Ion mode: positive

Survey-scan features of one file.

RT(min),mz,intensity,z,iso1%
8.62,265.110,4.6e1,-,-
8.62,242.883,7.5e0,-,-
8.62,1705.858,7.1e0,-,-
8.63,110.517,5.1e0,-,-
8.64,117.933,8.0e0,-,-
8.67,111.986,3.2e1,-,-
8.67,140.963,1.0e1,-,-
8.67,110.517,5.1e0,-,-
8.68,141.965,8.3e1,-,-
8.68,154.991,2.4e1,-,-
8.68,143.970,2.2e1,-,-
8.68,126.963,1.4e1,-,-
8.68,112.972,1.1e1,-,-
8.70,112.017,6.5e1,-,-
8.70,110.019,4.1e1,-,-
8.70,100.510,2.8e1,-,-
8.70,465.241,6.1e0,-,-
8.71,163.991,6.7e0,-,-
8.72,275.888,1.2e1,-,-
8.73,111.520,2.1e1,-,-
8.73,109.024,4.1e0,-,-
8.74,114.970,1.6e1,-,-
8.74,141.967,6.9e1,-,-
8.74,101.068,8.1e0,-,-
8.76,313.272,2.0e1,-,-
8.76,241.874,1.3e1,-,-
8.77,258.890,2.3e1,-,-
8.77,112.523,7.1e0,-,-
8.78,171.993,1.5e1,-,-
8.78,176.977,4.1e0,-,-
8.79,142.969,1.5e1,-,-
8.79,140.968,7.5e0,-,-
8.79,115.965,3.0e1,-,-
8.81,141.963,7.1e1,-,-
8.81,170.979,3.0e0,-,-
8.83,235.182,7.2e0,-,-
8.83,147.984,6.1e0,-,-
8.84,110.019,4.1e1,-,-
8.84,111.987,2.7e1,-,-
8.84,111.524,2.2e1,-,-
8.84,334.246,1.3e1,-,-
8.90,112.016,5.9e1,-,-
8.90,141.962,7.0e1,-,-
8.92,263.235,5.1e0,-,-
8.93,160.983,5.1e0,-,-
8.95,117.964,1.4e1,-,-
8.96,130.020,4.1e0,-,-
8.96,114.077,1.0e1,-,-
8.96,139.025,5.1e0,-,-
9.01,139.994,3.4e1,-,-
9.01,112.518,1.4e1,-,-
9.01,106.075,1.3e1,-,-
9.01,303.870,7.8e0,-,-
9.01,171.157,7.3e0,-,-
9.02,141.966,7.6e1,-,-
9.02,100.509,2.3e1,-,-
9.02,111.522,1.9e1,-,-
9.02,101.072,1.1e1,-,-
9.03,475.284,7.1e0,-,-
9.03,110.528,4.1e0,-,-
9.04,144.999,5.9e0,-,-
9.05,790.393,6.1e1,-,-
9.05,369.179,4.4e1,-,-
9.05,791.406,3.2e1,-,-
9.05,366.059,1.8e1,-,-
9.05,417.259,1.3e1,-,-
9.06,105.072,1.1e2,-,-
9.06,466.231,7.5e1,-,-
9.06,267.125,6.5e1,-,-
9.06,474.253,2.2e1,-,-
9.06,113.017,1.2e1,-,-
9.06,145.943,1.0e1,-,-
9.07,111.985,3.3e1,-,-
9.07,147.066,1.6e1,-,-
9.08,113.967,7.7e1,-,-
9.08,171.995,1.8e1,-,-
9.08,167.988,8.1e0,-,-
9.09,455.205,1.2e1,-,-
9.09,475.256,8.1e0,-,-
9.10,115.967,2.6e1,-,-
9.10,393.133,3.3e0,-,-
9.11,121.069,7.3e1,-,-
9.11,153.987,1.3e1,-,-
9.11,129.964,5.1e0,-,-
9.12,795.345,4.5e1,-,-
9.12,364.091,5.1e0,-,-
9.12,208.940,4.1e0,-,-
9.14,419.231,7.0e1,-,-
9.14,110.018,3.3e1,-,-
9.14,147.062,9.1e0,-,-
9.15,541.201,4.1e0,-,-
9.17,113.967,7.6e1,-,-
9.17,129.058,8.8e0,-,-
9.17,138.000,6.2e0,-,-
9.18,293.211,7.1e0,-,-
9.18,314.276,5.1e0,-,-
9.19,112.019,6.9e1,-,-
9.19,797.368,8.1e0,-,-
9.19,458.213,4.1e0,-,-
9.20,466.224,4.4e1,-,-
9.20,112.520,1.6e1,-,-
9.20,126.953,5.3e0,-,-
9.20,114.090,5.1e0,-,-
9.21,113.016,1.5e1,-,-
9.21,140.962,7.1e0,-,-
9.22,115.979,1.5e1,-,-
9.22,1461.901,1.3e1,-,-
9.22,106.080,1.0e1,-,-
9.23,115.966,3.0e1,-,-
9.23,111.980,1.8e1,-,-
9.23,139.030,1.0e1,-,-
9.24,130.970,7.5e1,-,-
9.24,117.957,9.4e0,-,-
9.24,183.993,3.0e0,-,-
9.25,1461.702,1.5e1,-,-
9.25,165.988,1.0e1,-,-
9.25,338.266,5.1e0,-,-
9.27,169.983,2.0e1,-,-
9.28,337.291,2.5e1,-,-
9.29,129.956,8.3e0,-,-
9.29,1461.283,6.4e0,-,-
9.29,467.280,3.9e1,-,-
9.29,100.009,6.1e0,-,-
9.30,139.994,4.1e1,-,-
9.30,110.017,3.8e1,-,-
9.30,142.996,7.5e0,-,-
9.31,154.996,2.6e1,-,-
9.32,117.968,8.5e0,-,-
9.33,112.016,7.5e1,-,-
9.33,171.995,1.3e1,-,-
9.34,157.995,8.1e0,-,-
9.34,111.986,3.2e1,-,-
9.34,262.881,8.1e0,-,-
9.35,1461.480,1.3e1,-,-
9.35,117.963,1.0e1,-,-
9.37,130.972,6.5e1,-,-
9.37,102.093,8.1e0,-,-
9.39,110.020,4.4e1,-,-
9.39,155.023,7.1e0,-,-
9.40,114.083,8.1e0,-,-
9.40,155.985,6.1e0,-,-
9.41,141.963,6.2e1,-,-
9.41,154.998,2.6e1,-,-
9.41,149.962,1.2e1,-,-
9.41,113.019,1.1e1,-,-
9.42,100.510,2.9e1,-,-
9.42,485.296,1.9e1,-,-
9.45,111.524,1.9e1,-,-
9.45,112.519,1.0e1,-,-
9.46,367.147,6.1e0,-,-
9.47,186.967,6.0e1,-,-
9.47,184.995,2.1e1,-,-
9.47,172.001,1.4e1,-,-
9.47,1463.843,9.1e0,-,-
9.48,124.959,9.1e0,-,-
9.48,144.983,8.1e0,-,-
9.49,539.217,8.1e0,-,-
9.50,110.022,4.3e1,-,-
9.50,114.972,1.0e1,-,-
9.50,101.962,3.0e0,-,-
9.51,449.275,2.8e1,-,-
9.53,113.967,8.8e1,-,-
9.53,110.018,3.8e1,-,-
9.53,143.959,2.0e1,-,-
9.53,350.240,5.1e0,-,-
9.54,165.985,9.1e0,-,-
9.54,153.964,6.1e0,-,-
9.60,130.969,6.3e1,-,-
9.60,159.961,1.1e1,-,-
9.60,142.993,9.1e0,-,-
9.60,176.977,4.1e0,-,-
9.61,100.014,1.0e1,-,-
9.61,124.956,6.1e0,-,-
9.61,170.981,3.0e0,-,-
9.62,111.983,2.8e1,-,-
9.62,153.987,9.9e0,-,-
9.63,111.521,2.6e1,-,-
9.63,117.962,1.0e1,-,-
9.67,186.960,5.0e1,-,-
9.67,112.516,1.5e1,-,-
9.67,258.883,1.4e1,-,-
9.68,275.207,3.3e1,-,-
9.69,140.994,2.4e1,-,-
9.69,957.469,1.0e1,-,-
9.70,467.267,3.9e1,-,-
9.71,163.999,4.1e0,-,-
9.72,115.968,2.5e1,-,-
9.72,282.923,7.1e0,-,-
9.72,449.272,2.6e1,-,-
9.72,114.990,8.1e0,-,-
9.73,128.956,6.2e1,-,-
9.73,169.988,2.3e1,-,-
9.73,156.972,1.9e1,-,-
9.74,114.971,1.9e1,-,-
9.74,159.967,1.5e1,-,-
9.74,142.966,7.1e0,-,-
9.75,140.953,7.1e0,-,-
9.75,102.091,4.1e0,-,-
9.76,142.998,1.1e1,-,-
9.77,450.247,8.1e0,-,-
9.79,183.085,4.2e1,-,-
9.80,241.895,2.1e1,-,-
9.81,141.964,6.8e1,-,-
9.81,100.510,3.2e1,-,-
9.82,140.995,2.1e1,-,-
9.82,112.510,9.1e0,-,-
9.82,139.026,8.5e0,-,-
9.82,187.978,8.1e0,-,-
9.83,141.967,8.1e1,-,-
9.83,186.967,7.1e1,-,-
9.83,485.286,2.1e1,-,-
9.83,172.949,3.8e0,-,-
9.84,111.981,2.6e1,-,-
9.85,154.998,3.1e1,-,-
9.85,112.515,1.5e1,-,-
9.87,139.994,3.5e1,-,-
9.87,125.983,8.1e0,-,-
9.87,209.192,7.1e0,-,-
9.88,115.970,2.8e1,-,-
9.89,100.507,3.2e1,-,-
9.89,125.965,7.1e0,-,-
9.89,468.284,6.1e0,-,-
9.89,110.022,3.8e1,-,-
9.89,143.964,2.3e1,-,-
9.89,1179.356,1.4e1,-,-
9.91,101.071,1.0e1,-,-
9.92,155.992,9.1e0,-,-
9.92,172.990,8.1e0,-,-
9.92,544.318,6.9e0,-,-
9.92,125.993,6.1e0,-,-
9.93,467.270,2.4e1,-,-
9.93,943.574,7.1e0,-,-
9.93,155.969,6.1e0,-,-
9.94,100.021,8.1e0,-,-
9.95,128.956,6.9e1,-,-
9.96,318.301,3.0e1,-,-
9.96,124.964,7.1e0,-,-
9.96,245.900,4.1e0,-,-
9.99,446.257,8.9e1,-,-
9.99,130.972,5.8e1,-,-
10.00,335.249,6.1e0,-,-
10.00,119.081,1.4e1,-,-
10.01,110.019,4.8e1,-,-
10.01,112.518,1.4e1,-,-
10.01,159.990,1.4e1,-,-
10.02,153.132,4.1e0,-,-
10.03,186.969,5.1e1,-,-
10.03,110.520,6.1e0,-,-
10.05,201.016,9.1e0,-,-
10.05,100.015,8.1e0,-,-
10.06,113.029,7.0e0,-,-
10.08,139.993,4.3e1,-,-
10.08,115.966,3.0e1,-,-
10.08,135.115,9.1e0,-,-
10.10,102.037,5.1e0,-,-
10.11,154.990,3.7e1,-,-
10.11,436.786,4.1e0,-,-
10.11,141.966,7.4e1,-,-
10.11,277.232,9.4e0,-,-
10.11,119.076,3.0e0,-,-
10.12,112.019,9.7e1,-,-
10.12,172.000,1.3e1,-,-
10.13,117.959,1.5e1,-,-
10.13,167.997,4.1e0,-,-
10.15,1034.520,8.1e0,-,-
10.15,274.867,6.1e0,-,-
10.15,287.904,3.6e0,-,-
10.16,1032.542,2.6e1,-,-
10.17,416.221,3.7e1,-,-
10.19,113.967,7.2e1,-,-
10.19,437.199,4.1e1,-,-
10.19,141.014,1.2e1,-,-
10.20,460.270,5.6e1,-,-
10.21,115.970,2.6e1,-,-
10.22,660.377,7.2e1,-,-
10.22,461.268,1.9e1,-,-
10.22,734.283,1.4e1,-,-
10.22,668.347,1.3e1,-,-
10.22,117.940,7.2e0,-,-
10.22,833.219,6.1e0,-,-
10.22,368.148,6.5e1,-,-
10.22,111.521,2.6e1,-,-
10.23,677.382,6.2e1,-,-
10.23,732.307,6.1e1,-,-
10.24,261.225,9.5e1,1,24
10.24,111.984,2.6e1,-,-
10.24,406.186,2.1e1,-,-
10.24,767.306,1.2e1,-,-
10.25,366.153,7.1e1,-,-
10.25,367.648,4.1e1,-,-
10.25,573.240,2.1e1,-,-
10.25,110.517,4.1e0,-,-
10.26,117.975,1.1e1,-,-
10.27,145.957,9.6e0,-,-
10.28,733.297,4.2e1,-,-
10.28,184.988,2.4e1,-,-
10.28,113.019,1.6e1,-,-
10.31,705.354,6.1e1,-,-
10.31,101.072,1.2e1,-,-
10.32,141.965,8.3e1,-,-
10.32,130.972,4.1e1,-,-
10.32,137.989,1.0e1,-,-
10.33,110.022,3.6e1,-,-
10.33,112.517,1.1e1,-,-
10.33,1048.603,8.1e0,-,-
10.33,335.260,1.1e2,-,-
10.33,135.122,1.4e1,-,-
10.34,367.656,4.3e1,-,-
10.35,269.181,1.4e1,-,-
10.36,677.374,5.1e1,-,-
10.36,130.967,4.3e1,-,-
10.36,678.366,2.0e1,-,-
10.36,117.956,1.1e1,-,-
10.36,293.208,6.1e0,-,-
10.37,477.291,6.3e1,-,-
10.37,113.015,2.1e1,-,-
10.37,779.297,1.8e1,-,-
10.37,661.367,1.7e1,-,-
10.37,453.248,1.3e1,-,-
10.38,114.980,9.1e0,-,-
10.38,199.982,8.1e0,-,-
10.39,143.964,2.5e1,-,-
10.39,114.072,1.3e1,-,-
10.39,240.105,1.2e1,-,-
10.39,258.898,1.1e1,-,-
10.41,110.019,4.1e1,-,-
10.41,145.957,1.9e1,-,-
10.42,406.186,1.3e1,-,-
10.42,701.644,7.1e0,-,-
10.43,100.509,3.7e1,-,-
10.43,633.284,2.4e1,-,-
10.44,703.836,1.1e1,-,-
10.45,706.906,2.0e1,-,-
10.45,617.245,2.0e1,-,-
10.45,279.233,1.6e1,-,-
10.45,112.956,8.9e0,-,-
10.46,241.891,2.2e1,-,-
10.46,573.239,1.7e1,-,-
10.46,471.074,9.0e0,-,-
10.47,521.291,4.2e1,-,-
10.47,113.019,1.3e1,-,-
10.48,515.320,6.3e1,-,-
10.49,779.304,2.4e1,-,-
10.49,365.659,1.4e1,-,-
10.49,743.267,6.7e0,-,-
10.51,115.967,2.7e1,-,-
10.51,163.987,7.1e0,-,-
10.52,452.246,1.5e1,-,-
10.54,269.186,1.1e1,-,-
10.54,112.966,1.1e1,-,-
10.54,708.386,9.1e0,-,-
10.55,155.006,2.0e1,-,-
10.55,112.522,1.8e1,-,-
10.55,184.993,3.2e1,-,-
10.56,111.520,3.1e1,-,-
10.56,100.507,2.8e1,-,-
10.57,275.210,1.3e1,-,-
10.57,114.970,1.1e1,-,-
10.57,102.083,6.1e0,-,-
10.58,186.966,4.6e1,-,-
10.58,540.303,4.4e1,-,-
10.58,100.004,6.1e0,-,-
10.60,492.274,4.1e1,-,-
10.60,515.319,3.2e1,-,-
10.61,677.389,2.4e1,-,-
10.61,243.216,1.8e1,-,-
10.61,153.993,8.1e0,-,-
10.61,707.389,5.1e0,-,-
10.63,184.995,3.0e1,-,-
10.63,182.990,2.4e1,-,-
10.63,452.231,2.0e1,-,-
10.63,493.267,1.2e1,-,-
10.64,111.523,3.0e1,-,-
10.65,112.520,1.7e1,-,-
10.65,169.981,1.6e1,-,-
10.65,728.297,1.5e1,-,-
10.65,100.508,3.0e1,-,-
10.65,241.888,2.4e1,-,-
10.65,137.977,4.1e0,-,-
10.66,731.303,1.0e2,-,-
10.66,142.976,1.7e1,-,-
10.67,158.966,1.1e2,-,-
10.67,145.951,2.3e1,-,-
10.68,706.327,2.0e1,-,-
10.68,112.960,1.4e1,-,-
10.69,336.257,2.7e1,-,-
10.69,705.371,2.4e1,-,-
10.71,354.280,9.1e1,-,-
10.71,617.269,3.5e1,-,-
10.71,143.961,2.1e1,-,-
10.71,366.357,1.3e1,-,-
10.71,101.506,9.1e0,-,-
10.71,335.266,9.9e1,-,-
10.71,130.968,4.0e1,-,-
10.71,111.983,2.0e1,-,-
10.71,367.641,1.9e1,-,-
10.71,229.142,9.3e0,-,-
10.72,186.968,5.2e1,-,-
10.73,521.236,9.1e0,-,-
10.74,154.987,2.7e1,-,-
